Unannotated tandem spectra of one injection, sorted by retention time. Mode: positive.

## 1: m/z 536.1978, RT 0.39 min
178.9481:170 330.1281:75 332.1463:268 333.1489:165 334.1632:999 335.1651:290 336.1753:115 412.1785:70 458.1843:174 460.1992:119

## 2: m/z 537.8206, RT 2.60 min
178.9489:92 196.9580:82 334.1620:999 335.1668:178 336.1788:170 380.8494:91 412.1756:74 458.1864:102 459.8022:87 460.1984:151

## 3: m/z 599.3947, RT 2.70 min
102.0936:55 117.0893:38 184.1735:116 216.1272:93 298.2052:78 385.2708:38 599.3940:999

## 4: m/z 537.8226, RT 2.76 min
178.9485:112 196.9588:94 334.1628:999 335.1678:207 336.1779:231 352.1728:58 379.8495:78 458.1921:85 460.1960:171 462.2139:62

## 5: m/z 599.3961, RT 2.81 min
102.0900:25 184.1720:145 185.1759:18 216.1272:111 298.2054:130 299.2088:37 302.1997:31 385.2757:56 499.3057:37 599.3968:999

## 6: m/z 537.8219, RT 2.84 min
178.9484:219 332.1451:65 334.1639:999 335.1673:306 336.1757:180 412.1839:68 413.1815:55 458.1946:93 460.1990:189 480.2216:56

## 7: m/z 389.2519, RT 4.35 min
150.9523:145 152.9516:147 228.9676:227 229.9679:92 230.9650:189 309.9199:94 310.9208:84 327.9256:98 387.2383:82 389.2574:999

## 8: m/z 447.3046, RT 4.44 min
141.1639:199 149.0248:999 150.0309:78

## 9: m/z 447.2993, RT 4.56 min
149.0249:638 150.0275:99 167.0341:53 445.2882:69 447.2996:999

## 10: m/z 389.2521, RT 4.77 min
150.9531:178 197.9491:77 228.9675:191 229.9715:88 230.9654:144 232.9133:69 308.9270:69 309.9148:140 310.9227:71 389.2540:999

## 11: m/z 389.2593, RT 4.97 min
150.9526:83 152.9525:68 228.9678:114 229.9719:60 230.9644:149 232.9084:73 309.9145:108 310.9232:61 387.2401:77 389.2557:999

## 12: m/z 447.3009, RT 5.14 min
141.1631:44 149.0248:689 150.0275:79 167.0361:40 447.2985:999

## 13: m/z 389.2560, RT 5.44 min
149.0241:90 152.9543:65 228.9653:62 230.9633:89 232.9070:63 309.9182:66 310.9231:90 327.9253:109 387.2376:74 389.2563:999

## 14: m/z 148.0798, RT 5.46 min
103.0547:999 104.0584:146 105.0711:68 130.0646:31 131.0510:707 132.0528:123 134.9204:44

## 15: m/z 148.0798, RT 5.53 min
103.0551:999 104.0592:73 105.0706:38 108.0161:35 131.0502:661 132.0541:119 134.9213:56

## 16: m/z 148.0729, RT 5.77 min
103.0548:999 104.0588:135 105.0705:47 116.9117:31 131.0507:595 132.0528:83 134.9209:72

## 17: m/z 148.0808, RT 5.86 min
102.0480:32 103.0549:999 104.0582:129 105.0714:47 116.9105:40 131.0510:505 132.0524:67 148.0769:36

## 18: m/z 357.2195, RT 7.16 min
115.0401:104 123.1178:353 143.0953:638 159.0666:276 184.1344:130 202.1102:397 216.1252:999 245.1514:91 250.1580:427 324.2220:92

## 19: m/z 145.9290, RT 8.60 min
103.0547:999 105.0695:64 114.9855:45 116.9100:36 131.0502:566 134.9199:143

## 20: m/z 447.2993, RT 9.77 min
149.0257:537 445.2830:46 447.2977:999

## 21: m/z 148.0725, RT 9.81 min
102.0462:37 103.0549:999 104.0584:144 105.0706:62 114.9857:31 131.0510:599 132.0540:127 134.9178:40

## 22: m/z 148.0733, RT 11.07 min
103.0552:999 104.0581:115 105.0706:70 131.0504:625 132.0537:82 134.9210:32 148.0762:31

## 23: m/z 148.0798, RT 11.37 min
103.0546:999 104.0582:114 105.0715:43 131.0506:602 132.0548:67

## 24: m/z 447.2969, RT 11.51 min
149.0246:572 150.0255:40 445.2804:50 447.2968:999

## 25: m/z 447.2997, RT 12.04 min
149.0249:498 167.0356:59 445.2825:41 447.2969:999

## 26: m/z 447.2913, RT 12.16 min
141.1654:70 149.0240:480 150.0258:52 445.2769:53 447.2969:999

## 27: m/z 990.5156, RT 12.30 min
200.1056:47 424.2044:41 434.1893:81 773.4064:999 774.4101:408 775.4086:311 776.4064:59 929.5061:31

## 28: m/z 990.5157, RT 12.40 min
200.1073:43 424.2023:58 434.1894:100 773.4074:999 774.4111:413 775.4035:232 776.4088:52 929.4838:34

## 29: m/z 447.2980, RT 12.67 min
99.1175:34 149.0242:400 447.2976:999

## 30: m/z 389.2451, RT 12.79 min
234.9039:371 387.2440:999

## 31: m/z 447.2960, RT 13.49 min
149.0250:398 150.0283:35 254.9462:34 393.0875:58 445.2876:50 447.2980:999

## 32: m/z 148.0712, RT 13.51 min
103.0545:999 104.0581:149 105.0716:48 108.0163:36 130.0644:37 131.0503:597 132.0535:105 136.9229:40

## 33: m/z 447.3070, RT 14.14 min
141.1663:110 149.0249:999 150.0277:164 167.0360:114 337.0310:211 393.0925:546 394.0898:94 445.2798:165

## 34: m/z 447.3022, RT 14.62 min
99.1171:59 149.0250:321 150.0271:39 337.0248:50 393.0891:153 445.2767:45 447.2982:999

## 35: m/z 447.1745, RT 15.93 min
149.0251:313 254.9458:46 259.0158:38 335.0469:63 337.0278:54 391.1127:999 392.1153:163 393.0885:68 445.2791:69 447.1748:292

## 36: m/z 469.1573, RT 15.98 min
155.0099:221 313.2801:275 329.1755:255 469.1573:999

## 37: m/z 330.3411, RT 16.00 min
172.9146:74 330.3399:999

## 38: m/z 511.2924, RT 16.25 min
339.2963:64 469.3346:119 471.1376:42 511.2929:999

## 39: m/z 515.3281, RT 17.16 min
261.2253:58 513.3073:999

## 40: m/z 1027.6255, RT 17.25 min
513.3073:303 514.3083:47 537.3099:999 538.3113:269 539.3065:44

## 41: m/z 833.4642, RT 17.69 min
176.9725:49 385.1901:159 386.1954:158 387.1964:63 547.2460:999 548.2491:395 549.2382:323

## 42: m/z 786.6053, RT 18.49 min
184.0757:999 786.6126:282

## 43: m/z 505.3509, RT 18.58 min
195.0018:526 503.3359:999

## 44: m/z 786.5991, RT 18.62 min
184.0760:999 786.6082:221

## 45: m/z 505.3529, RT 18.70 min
195.0075:68 393.0927:153 394.0904:53 503.3374:69 505.3463:999

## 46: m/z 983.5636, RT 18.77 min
881.4493:61 965.5418:32 983.5634:999

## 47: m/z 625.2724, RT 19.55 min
547.2415:28 606.2427:24 607.2664:208 608.2606:81 623.2581:35 623.4286:27 625.2713:999

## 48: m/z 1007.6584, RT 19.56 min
515.3231:999 516.3344:222

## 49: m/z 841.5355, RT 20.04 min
839.5105:31 841.5350:999

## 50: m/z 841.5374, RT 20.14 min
839.5248:47 841.5355:999

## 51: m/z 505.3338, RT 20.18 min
503.3331:53 505.3402:999

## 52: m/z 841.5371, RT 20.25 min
184.0758:29 839.5213:128 841.5371:999

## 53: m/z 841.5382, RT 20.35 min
184.0768:25 839.5215:35 841.5356:999

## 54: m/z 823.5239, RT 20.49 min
822.5013:37 823.5243:999

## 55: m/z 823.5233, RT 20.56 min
184.0759:29 823.5272:999

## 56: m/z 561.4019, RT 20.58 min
561.4037:999

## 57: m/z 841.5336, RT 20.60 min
184.0757:25 824.5829:22 839.5174:44 841.5366:999

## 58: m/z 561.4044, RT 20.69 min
313.2768:55 561.4039:999

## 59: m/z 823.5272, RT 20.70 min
184.0765:24 623.2659:27 821.5048:34 823.5253:999

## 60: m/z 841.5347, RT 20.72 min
184.0783:17 839.5226:26 841.5358:999

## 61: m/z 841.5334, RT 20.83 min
184.0762:28 367.2171:21 839.5350:71 841.5375:999

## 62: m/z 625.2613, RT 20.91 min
545.2239:59 546.2294:54 573.2164:58 574.2256:36 592.2304:32 605.2459:246 606.2496:193 607.2589:49 623.2554:999 625.2635:310

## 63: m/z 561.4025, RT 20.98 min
561.4044:999

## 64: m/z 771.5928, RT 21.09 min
115.0876:262 184.0768:64 220.1313:68 408.3288:82 666.5519:61 769.5482:62 771.5936:999

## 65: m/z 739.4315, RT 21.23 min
737.5086:85 739.4308:999

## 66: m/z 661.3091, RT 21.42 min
659.2479:65 659.4347:49 661.3094:999

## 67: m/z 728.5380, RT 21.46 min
244.2319:108 516.4932:46 534.4964:951 535.4968:376 536.4949:74 552.5037:999 553.5076:333 554.5179:47

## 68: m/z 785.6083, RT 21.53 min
115.0876:273 184.0758:780 220.1363:59 422.3419:56 680.5706:65 681.5696:60 785.6057:999

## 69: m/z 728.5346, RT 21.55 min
244.2302:58 308.2979:91 516.4840:82 534.4947:999 535.4979:387 552.5031:982 553.5085:450 554.5127:66 710.5161:101

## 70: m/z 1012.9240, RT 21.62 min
453.1779:29 840.8436:18 926.8842:26 969.4080:26 1012.9214:999

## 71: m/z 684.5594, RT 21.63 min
115.0877:154 133.0988:100 426.3381:95 427.3412:24 444.3456:23 684.5580:999

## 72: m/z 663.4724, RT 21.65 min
403.1884:26 661.4567:265 663.4721:999

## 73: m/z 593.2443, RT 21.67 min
313.2855:133 591.2239:169 591.3697:139 591.4161:173 591.5068:94 593.2452:999

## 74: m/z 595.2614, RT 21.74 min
305.1374:26 593.2456:172 593.3604:38 595.2608:999

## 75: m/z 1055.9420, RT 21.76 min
539.2121:16 625.2476:12 797.3302:9 883.3621:16 883.8675:8 926.3873:10 969.4011:12 1012.4196:11 1012.9232:9 1055.9414:999

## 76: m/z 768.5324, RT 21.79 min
195.0036:54 592.5029:34 750.5204:120 751.5168:37 766.5203:50 768.5305:999

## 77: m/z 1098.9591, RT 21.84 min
453.1774:8 539.2173:13 926.3769:9 926.8868:9 969.4025:14 969.9131:11 1055.4395:9 1055.9314:9 1056.4327:9 1098.9608:999

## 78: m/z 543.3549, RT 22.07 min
193.1216:74 207.1022:880 208.1060:145 233.0816:77 237.1133:98 251.0921:999 252.0958:224 253.1090:196 331.2321:62 543.3552:696

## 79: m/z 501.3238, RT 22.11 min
193.1226:999 209.0804:224 223.0979:75 235.0980:134 237.1114:379 238.1144:59 481.3347:119 499.3476:356 501.3213:405

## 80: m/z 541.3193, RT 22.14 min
189.0916:50 207.1021:717 208.1048:87 233.0816:50 251.0920:999 252.0950:117 253.1056:82 313.2188:47

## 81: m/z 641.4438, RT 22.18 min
317.2116:33 347.2216:88 639.2783:54 639.4271:81 641.4442:999

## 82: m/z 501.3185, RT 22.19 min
193.1234:659 195.0986:55 209.0802:408 235.0976:320 236.1018:77 237.1147:354 499.3046:103 499.3425:259 501.3197:999

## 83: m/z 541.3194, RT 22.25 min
189.0911:69 207.1021:695 208.1050:70 233.0814:128 251.0924:999 252.0961:120 313.2159:50

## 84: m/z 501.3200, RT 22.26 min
193.1213:192 208.0595:122 209.0813:224 211.0965:60 225.1118:693 235.0989:173 237.1118:114 329.2122:75 499.3420:216 501.3264:999

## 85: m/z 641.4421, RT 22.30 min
563.2310:119 582.2462:50 591.2303:66 623.2567:649 624.2573:267 625.2619:63 639.2614:89 639.4396:77 639.7713:45 641.4436:999

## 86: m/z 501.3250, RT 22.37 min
195.1008:90 208.0592:130 211.0978:349 225.1131:879 226.1184:48 313.2165:42 329.2156:51 499.2989:36 499.3440:177 501.3264:999

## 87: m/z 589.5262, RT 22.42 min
307.2697:29 321.2828:45 419.3917:35 433.4082:36 445.4071:35 491.4218:26 539.4860:25 557.4969:108 558.5024:70 589.5240:999

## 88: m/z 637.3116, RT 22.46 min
393.0909:52 525.1860:130 526.1893:31 581.2486:999 582.2521:312 583.2543:48 637.3119:792

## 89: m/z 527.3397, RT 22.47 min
191.1068:47 193.1225:999 194.1257:110 237.1128:500 238.1171:63

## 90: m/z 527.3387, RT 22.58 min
191.1069:58 193.1224:999 194.1262:103 235.0975:53 237.1126:513 238.1162:65 527.3401:30

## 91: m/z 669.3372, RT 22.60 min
313.1240:32 369.1864:242 370.1893:62 557.2116:70 558.2171:24 613.2761:417 614.2763:113 667.3140:22 667.4213:35 669.3379:999

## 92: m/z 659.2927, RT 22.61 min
117.0910:51 287.1646:28 363.2195:56 367.2212:37 657.3005:103 657.4378:446 659.2924:999

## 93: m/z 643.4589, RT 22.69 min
317.2134:47 333.2451:59 334.2495:15 347.2224:117 348.2271:29 349.2423:49 623.2599:15 641.2659:20 641.4446:399 643.4594:999

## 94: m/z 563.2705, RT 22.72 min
297.1345:63 307.2233:20 561.3970:136 563.2704:999

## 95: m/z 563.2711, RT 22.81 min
561.3937:149 563.2717:999

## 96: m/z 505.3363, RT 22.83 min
123.1178:16 149.1348:24 195.1401:17 239.2413:21 503.3289:65 503.3827:34 505.3409:999

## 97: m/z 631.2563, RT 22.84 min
313.2780:999 314.2806:370 373.1848:458 467.3784:436 629.2767:382 629.4111:583 629.4839:530 631.2553:706

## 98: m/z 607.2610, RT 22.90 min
313.2795:11 331.1898:9 534.2287:5 547.2394:73 548.2469:48 549.2537:18 591.2658:22 605.4327:23 607.2614:999

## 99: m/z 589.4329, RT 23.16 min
259.2066:51 309.2406:106 309.7513:30 310.2450:35 311.2600:98 312.2688:31 333.2534:26 334.2493:27 587.4694:109 589.4323:999

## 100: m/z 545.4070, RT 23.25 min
109.1022:11 545.4052:999

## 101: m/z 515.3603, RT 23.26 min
513.4081:23 515.3608:999

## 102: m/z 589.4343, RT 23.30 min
587.4827:6 589.4352:999

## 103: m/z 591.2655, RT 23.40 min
531.2443:7 589.2497:13 589.4354:94 591.2662:999

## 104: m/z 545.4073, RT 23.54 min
191.1045:9 545.4060:999

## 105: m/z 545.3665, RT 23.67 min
191.1080:18 253.1083:29 543.3816:19 545.3715:999

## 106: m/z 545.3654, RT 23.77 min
191.1092:23 545.3721:999

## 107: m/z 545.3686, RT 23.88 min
544.3558:17 545.3705:999

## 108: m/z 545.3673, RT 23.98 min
543.3931:97 545.3721:999

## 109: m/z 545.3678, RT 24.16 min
543.3618:20 545.3717:999

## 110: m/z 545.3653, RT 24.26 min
543.3774:19 545.3709:999

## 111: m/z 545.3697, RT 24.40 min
545.3723:999

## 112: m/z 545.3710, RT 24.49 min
191.1037:22 253.1061:16 545.3716:999

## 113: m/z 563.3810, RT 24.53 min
561.3989:44 563.3819:999

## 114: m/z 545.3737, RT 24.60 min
544.3535:15 545.3730:999

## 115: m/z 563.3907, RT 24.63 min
561.3663:920 561.4041:999

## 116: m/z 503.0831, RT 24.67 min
116.0540:394 172.1177:999 173.1200:96 501.3833:598

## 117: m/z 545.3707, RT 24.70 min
545.3705:999

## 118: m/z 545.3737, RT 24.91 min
543.3576:15 545.3702:999

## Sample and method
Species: Desmonostoc sp.
Instrument: impact
Preparation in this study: Cyanobacterial extracts fractionated by activity-guided chromatography; bioactive fractions analysed by LC-HRMS/MS (Bruker impact QTOF) and GNPS dereplication.
Strain: Cc2 (strain 142)
Fraction: BB2
Title: Fractionation of strain 142 and 5
